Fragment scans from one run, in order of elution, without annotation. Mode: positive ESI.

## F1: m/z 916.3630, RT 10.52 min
strong (>30%): 611.8781 612.8847 613.8884
medium (5-30%): 610.8672
weak (<5%): 614.8954

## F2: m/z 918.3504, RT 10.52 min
strong (>30%): 613.8901 918.3485
medium (5-30%): 612.8836 614.8955

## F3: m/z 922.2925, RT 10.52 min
strong (>30%): 922.3005
medium (5-30%): 613.8867
weak (<5%): 578.5236 612.8790 614.6105 614.8923 615.8967 616.8997 616.9277 617.9053 633.8555 919.3893

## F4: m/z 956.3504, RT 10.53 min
strong (>30%): 956.3605
medium (5-30%): 59.0637
weak (<5%): 100.1135 185.0801 577.5192 601.5146 603.5137 649.5230 655.5581 762.5721 762.5986 920.8290 922.3187 938.8604 939.8198

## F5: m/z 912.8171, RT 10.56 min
strong (>30%): 591.5347 894.8589
medium (5-30%): 264.2691 287.2390 565.5181 589.5203 599.5024 611.5061 613.5187 614.6208 615.5322 625.5202 627.5341 630.6169 632.6315 639.5370 895.7712 905.7582

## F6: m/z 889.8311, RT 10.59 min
strong (>30%): 589.5181 590.5217 591.5333 592.5367 601.5164 602.5213
medium (5-30%): 575.5029 576.5044 588.5060 603.5314 604.5359 615.5352 616.5363 872.7755
weak (<5%): 551.4985 577.5149 578.5230

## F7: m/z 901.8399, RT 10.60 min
strong (>30%): 601.5181 602.5207 603.5328 604.5368 884.7755
medium (5-30%): 577.5160 578.5204 579.5316 580.5355 599.5007 600.5060 606.5518 627.5316 628.5360 866.7627
weak (<5%): 339.2901 605.5467

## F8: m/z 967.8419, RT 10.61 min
strong (>30%): 967.8362
medium (5-30%): 882.7580
weak (<5%): 59.0626 551.4950 603.5275 605.5338 625.5059 627.5306 932.8455 950.7109 950.8316

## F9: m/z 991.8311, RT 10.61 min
strong (>30%): 931.7247
medium (5-30%): 575.5012 577.5056 871.7067 932.7377 974.7861
weak (<5%): 551.5019 578.5184 603.5275 876.8060 906.7560

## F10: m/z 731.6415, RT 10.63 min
strong (>30%): 731.6475
medium (5-30%): 59.0625 184.0733
weak (<5%): 188.0799 191.1719

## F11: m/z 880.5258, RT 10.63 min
strong (>30%): 578.5209 579.5261 580.5288 581.5308 605.5423 606.5438
medium (5-30%): 577.5172 604.5360 607.5474
weak (<5%): 603.5356 856.7236

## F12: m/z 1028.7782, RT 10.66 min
strong (>30%): 195.0361 1028.7915
medium (5-30%): 196.0390
weak (<5%): 116.9687

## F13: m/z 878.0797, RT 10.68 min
strong (>30%): 577.5162 578.5195 603.5325 604.5357
medium (5-30%): 575.5027 576.5063 579.5329 580.5355 606.5511 860.7776
weak (<5%): 265.2526 874.9830

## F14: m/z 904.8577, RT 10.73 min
strong (>30%): 603.5289 604.5376 605.5410 607.5555
medium (5-30%): 601.5181 602.5197 606.5535 631.5589 887.7974
weak (<5%): 575.5023 630.5516

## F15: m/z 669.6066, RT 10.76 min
strong (>30%): 370.3553 371.3589 372.3613
medium (5-30%): 369.3514

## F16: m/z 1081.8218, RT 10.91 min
strong (>30%): 195.0361 1081.8304
weak (<5%): 116.9680

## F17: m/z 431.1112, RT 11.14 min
strong (>30%): 195.0354 237.0830
medium (5-30%): 116.9684 431.1100

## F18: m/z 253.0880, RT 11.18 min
strong (>30%): 59.0629 116.9680 195.0360
medium (5-30%): 134.9781 253.0884

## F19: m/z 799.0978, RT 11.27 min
strong (>30%): 217.0179 411.0479 605.0734
weak (<5%): 393.0333

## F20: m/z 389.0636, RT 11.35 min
strong (>30%): 195.0356
medium (5-30%): 116.9673 371.0542 389.0655
weak (<5%): 134.9776

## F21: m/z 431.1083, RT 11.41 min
strong (>30%): 195.0352 237.0827
medium (5-30%): 116.9678 431.1112
weak (<5%): 134.9778

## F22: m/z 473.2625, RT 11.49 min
strong (>30%): 195.0355 237.0824 473.2637
medium (5-30%): 59.0628 116.9673 279.0942
weak (<5%): 134.9768

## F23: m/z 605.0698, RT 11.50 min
strong (>30%): 217.0177 411.0472
medium (5-30%): 605.0725

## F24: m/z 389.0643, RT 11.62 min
strong (>30%): 195.0358
medium (5-30%): 116.9679 371.0535 389.0633
weak (<5%): 134.9780

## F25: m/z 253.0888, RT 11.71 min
strong (>30%): 59.0630 116.9679 195.0357
medium (5-30%): 134.9785 253.0889

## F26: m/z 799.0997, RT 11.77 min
strong (>30%): 217.0178 411.0457 605.0746
medium (5-30%): 799.1035
weak (<5%): 587.0641

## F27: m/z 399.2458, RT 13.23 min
strong (>30%): 217.0166 338.9607 381.3136 399.2508
medium (5-30%): 59.0625 173.0966 199.0716 296.2944 299.1652 339.1500 382.3675
weak (<5%): 101.0933 175.1118 195.0329 256.9560 256.9672 278.9030 339.0661

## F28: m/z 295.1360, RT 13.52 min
strong (>30%): 116.9678 195.0357 237.0820
medium (5-30%): 134.9780
weak (<5%): 295.1349

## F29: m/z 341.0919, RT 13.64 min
strong (>30%): 259.0667 341.0920
medium (5-30%): 152.0609 323.2058
weak (<5%): 59.0623 146.9982 165.0671 166.0778 167.0846 197.0008 215.0189 228.0918 229.0364 265.0677 280.7378 280.8976

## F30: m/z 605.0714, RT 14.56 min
strong (>30%): 217.0176 411.0453
medium (5-30%): 605.0765

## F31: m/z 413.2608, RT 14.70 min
strong (>30%): 232.9823 293.0052 413.2668
medium (5-30%): 217.0166 218.0208 219.0217 250.9934 311.0153
weak (<5%): 146.8729 148.8879 195.0359 219.0757 301.1468 353.0266 353.0507 396.2669

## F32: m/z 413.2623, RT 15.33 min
strong (>30%): 232.9828 293.0039 413.2663
medium (5-30%): 219.0236 250.9924 311.0139
weak (<5%): 146.8712 148.8889 195.0369 217.0173 218.0204 301.1431 353.0248 353.0572 396.2687

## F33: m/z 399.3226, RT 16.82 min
strong (>30%): 399.3257
medium (5-30%): 217.0174 299.1595 338.9602 381.3160 382.3668
weak (<5%): 57.0744 59.0621 173.0966 175.1107 195.0364 199.0708 256.9647 296.2936 297.0361 339.1493 356.9760 381.3403

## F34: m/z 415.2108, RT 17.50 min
strong (>30%): 415.2110
medium (5-30%): 119.0848 195.0370 221.0907 232.9847
weak (<5%): 59.0635 217.0191 250.9975 295.0028 303.0881 355.0096 355.0961 398.3126

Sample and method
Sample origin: Homo sapiens
Run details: time: 3 months; material: serum; treatment: aromatase inhibitor therapy; method: positive mode; clinical group: no significant arthralgia, stayed on therapy
Title: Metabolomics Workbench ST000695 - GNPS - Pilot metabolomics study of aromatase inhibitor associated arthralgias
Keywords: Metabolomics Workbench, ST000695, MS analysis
